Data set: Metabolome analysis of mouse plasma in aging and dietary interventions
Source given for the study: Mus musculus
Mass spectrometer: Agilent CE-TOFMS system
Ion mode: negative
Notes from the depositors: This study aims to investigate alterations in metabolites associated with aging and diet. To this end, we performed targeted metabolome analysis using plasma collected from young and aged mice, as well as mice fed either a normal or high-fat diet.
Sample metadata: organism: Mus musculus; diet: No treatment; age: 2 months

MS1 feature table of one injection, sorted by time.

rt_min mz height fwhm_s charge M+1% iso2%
20.61 61.094 3.2e3 3 - - -
20.61 118.085 1.9e3 10 - - -
20.61 89.027 1.7e3 9 - - -
20.62 144.995 2.0e3 116 - - -
20.62 121.611 1.5e3 8 - - -
20.63 106.025 2.0e3 25 - - -
20.63 61.902 1.4e3 6 - - -
20.65 61.121 2.6e3 6 - - -
20.66 120.172 7.0e3 4 - - -
20.66 94.014 4.7e3 4 - - -
20.68 58.882 4.2e3 5 - - -
20.68 194.988 2.1e3 20 - - -
20.69 120.549 3.7e3 9 - - -
20.69 118.793 1.6e3 4 - - -
20.69 89.024 1.5e3 8 - - -
20.70 58.577 3.3e3 4 - - -
20.71 120.382 4.6e3 9 - - -
20.71 121.252 2.2e3 6 - - -
20.72 118.172 1.9e3 5 - - -
20.72 61.614 1.6e3 7 - - -
20.73 60.913 2.7e3 7 - - -
20.73 118.413 1.9e3 4 - - -
20.73 61.577 1.7e3 6 - - -
20.75 61.153 2.5e3 14 - - -
20.76 120.638 3.1e3 6 - - -
20.77 58.758 4.4e3 7 - - -
20.77 307.118 3.7e3 19 - - -
20.78 60.342 5.1e3 7 - - -
20.78 120.804 2.7e3 6 - - -
20.78 283.262 1.3e3 65 - - -
20.81 120.421 4.2e3 5 - - -
20.82 60.401 4.5e3 6 - - -
20.82 62.027 2.5e3 5 - - -
20.82 61.486 1.8e3 5 - - -
20.83 60.166 6.8e3 10 - - -
20.83 60.858 2.9e3 9 - - -
20.83 118.875 1.5e3 5 - - -
20.83 121.720 1.5e3 5 - - -
20.83 62.066 1.5e3 6 - - -
20.85 120.453 4.0e3 4 - - -
